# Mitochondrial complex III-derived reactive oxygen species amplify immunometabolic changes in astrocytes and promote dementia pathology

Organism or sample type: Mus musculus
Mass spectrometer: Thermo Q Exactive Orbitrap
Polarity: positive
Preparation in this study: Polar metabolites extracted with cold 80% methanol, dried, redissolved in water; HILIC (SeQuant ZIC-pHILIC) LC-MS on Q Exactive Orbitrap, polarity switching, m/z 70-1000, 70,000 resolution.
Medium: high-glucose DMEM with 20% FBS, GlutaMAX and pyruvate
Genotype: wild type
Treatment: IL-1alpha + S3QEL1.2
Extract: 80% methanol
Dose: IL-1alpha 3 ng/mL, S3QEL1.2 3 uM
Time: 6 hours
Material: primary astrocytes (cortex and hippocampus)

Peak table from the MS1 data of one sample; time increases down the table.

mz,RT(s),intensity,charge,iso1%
128.953,95,1.4e5,-,-
569.363,101,2.9e5,1,25
569.384,101,5.8e4,-,-
84.058,101,5.1e4,-,-
387.289,101,5.0e4,-,-
576.465,102,3.0e5,-,-
361.273,102,1.2e5,-,-
90.065,102,1.1e5,-,-
864.573,102,1.0e5,-,-
658.539,102,9.8e4,-,-
604.496,102,9.7e4,-,-
862.558,102,8.9e4,-,-
603.428,102,7.7e4,-,-
934.638,102,7.2e4,1,78
860.543,102,6.8e4,1,57
339.289,102,6.2e4,-,-
686.570,102,5.9e4,-,-
798.537,102,5.8e4,-,-
183.061,102,4.4e4,-,-
449.337,103,3.6e5,-,-
544.142,103,3.0e5,-,-
660.555,103,2.6e5,1,45
413.266,103,1.4e5,-,-
695.357,103,1.2e5,-,-
674.461,103,1.2e5,-,-
90.176,103,1.1e5,-,-
121.028,103,9.5e4,-,-
592.460,103,8.3e4,-,-
758.221,103,7.8e4,-,-
684.202,103,7.7e4,-,-
886.557,103,7.6e4,-,-
92.955,103,5.6e4,-,-
688.586,103,5.5e4,-,-
75.100,103,4.8e4,-,-
492.323,104,3.7e5,1,43
662.570,104,3.0e5,1,42
279.159,104,2.9e5,-,-
475.297,104,1.8e5,1,27
764.557,104,1.5e5,1,64
125.014,104,1.4e5,-,-
81.616,104,1.3e5,-,-
464.373,104,1.0e5,-,-
167.034,104,7.7e4,-,-
81.169,104,3.6e4,-,-
818.603,105,3.8e5,1,57
790.570,105,3.0e5,1,57
854.568,105,2.2e5,-,-
882.598,105,1.7e5,1,77
482.404,105,1.5e5,-,-
546.139,105,1.4e5,-,-
570.457,105,1.1e5,-,-
772.618,105,1.1e5,1,65
886.628,105,1.1e5,-,-
634.540,105,1.0e5,-,-
637.304,105,9.9e4,-,-
690.505,105,9.9e4,-,-
527.157,105,9.7e4,-,-
567.218,105,9.6e4,-,-
702.506,105,9.4e4,-,-
89.616,105,8.5e4,-,-
791.622,105,8.3e4,-,-
87.622,105,7.2e4,-,-
166.026,105,5.4e4,-,-
518.368,105,5.0e4,-,-
157.667,105,5.0e4,-,-
658.510,105,4.8e4,-,-
92.843,105,4.7e4,-,-
778.572,107,4.8e5,1,48
90.065,107,4.5e5,-,-
822.598,107,3.6e5,1,71
780.587,107,3.5e5,1,41
798.597,107,3.5e5,1,40
820.617,107,3.4e5,1,54
87.062,107,3.2e5,-,-
89.953,107,3.2e5,-,-
820.584,107,3.0e5,1,57
778.536,107,2.9e5,1,63
84.284,107,2.6e5,-,-
89.840,107,2.6e5,-,-
86.949,107,2.5e5,-,-
90.177,107,2.4e5,-,-
716.557,107,2.3e5,1,49
81.505,107,2.3e5,-,-
89.617,107,2.2e5,-,-
884.614,107,2.1e5,1,48
81.392,107,2.0e5,-,-
862.628,107,1.9e5,1,57
816.587,107,1.7e5,-,-
716.521,107,1.6e5,1,70
728.557,107,1.5e5,1,44
84.731,107,1.3e5,-,-
89.729,107,1.3e5,-,-
818.567,107,1.3e5,-,-
770.600,107,1.3e5,-,-
92.732,107,1.3e5,-,-
87.175,107,1.2e5,-,-
86.727,107,1.2e5,-,-
87.061,107,1.2e5,-,-
762.504,107,1.2e5,-,-
450.340,107,1.2e5,-,-
436.341,107,1.1e5,-,-
828.549,107,1.0e5,-,-
85.393,107,9.3e4,-,-
192.864,107,4.3e4,-,-
81.728,107,4.3e4,-,-
87.173,107,4.2e4,-,-
93.067,107,4.0e4,-,-
127.112,107,3.8e4,-,-
90.289,107,3.8e4,-,-
746.604,108,4.9e5,1,43
860.613,108,3.1e5,1,54
81.617,108,2.6e5,-,-
84.618,108,2.3e5,-,-
87.399,108,2.3e5,-,-
184.073,108,2.0e5,-,-
287.221,108,2.0e5,-,-
822.634,108,1.9e5,1,59
692.521,108,1.9e5,-,-
399.250,108,1.6e5,-,-
438.378,108,1.5e5,1,33
125.015,108,1.4e5,-,-
887.562,108,1.4e5,1,80
394.352,108,1.3e5,-,-
738.541,108,1.3e5,-,-
545.146,108,1.3e5,-,-
740.556,108,1.3e5,-,-
89.951,108,1.2e5,-,-
738.505,108,1.2e5,1,47
81.729,108,1.2e5,-,-
87.510,108,1.1e5,-,-
78.503,108,1.1e5,-,-
536.164,108,1.1e5,-,-
81.169,108,9.3e4,-,-
82.950,108,5.5e4,-,-
85.169,108,5.2e4,-,-
158.185,108,4.3e4,-,-
496.420,108,4.2e4,-,-
408.367,108,4.0e4,-,-
728.521,109,4.3e5,1,54
744.589,109,4.1e5,1,63
742.535,109,3.1e5,1,54
398.153,109,2.7e5,1,41
902.574,109,2.5e5,1,70
678.506,109,2.3e5,-,-
876.558,109,1.6e5,-,-
855.570,109,1.4e5,-,-
702.540,109,1.3e5,1,59
526.431,109,1.2e5,-,-
84.283,109,1.0e5,-,-
470.166,109,9.6e4,-,-
156.164,109,9.4e4,-,-
560.117,109,9.2e4,-,-
87.397,109,7.6e4,-,-
156.161,109,5.9e4,-,-
614.483,109,5.5e4,-,-
452.394,109,5.1e4,-,-
179.027,109,4.2e4,-,-
84.507,110,4.9e5,-,-
812.544,110,4.4e5,1,58
769.591,110,4.4e5,-,-
718.573,110,3.7e5,1,47
526.153,110,2.3e5,-,-
760.525,110,1.1e5,-,-
81.504,110,8.9e4,-,-
834.527,110,8.8e4,-,-
83.392,110,5.7e4,-,-
84.945,110,4.2e4,-,-
78.614,110,3.9e4,-,-
190.271,110,3.6e4,-,-
813.681,111,4.5e5,1,53
415.211,111,4.2e5,-,-
840.573,111,4.1e5,1,44
627.534,111,2.7e5,1,43
415.288,111,1.8e5,-,-
601.203,111,1.7e5,1,56
694.536,111,1.2e5,-,-
371.351,111,1.1e5,-,-
304.248,111,9.3e4,-,-
808.508,111,6.3e4,-,-
742.570,111,5.4e4,-,-
526.192,111,5.3e4,-,-
329.153,111,4.3e4,-,-
729.589,113,3.6e5,1,45
837.547,113,3.0e5,-,-
326.305,113,1.4e5,-,-
759.635,113,1.4e5,-,-
788.544,113,1.3e5,-,-
717.589,113,1.1e5,-,-
424.362,113,8.4e4,-,-
799.668,113,7.7e4,-,-
599.503,113,6.4e4,-,-
78.285,113,5.2e4,-,-
547.143,113,3.6e4,-,-
432.237,114,4.2e5,1,32
486.345,114,3.2e5,1,25
397.258,114,2.5e5,1,31
811.666,114,2.4e5,1,49
387.192,114,2.1e5,-,-
566.302,114,2.0e5,1,36
445.245,114,1.3e5,-,-
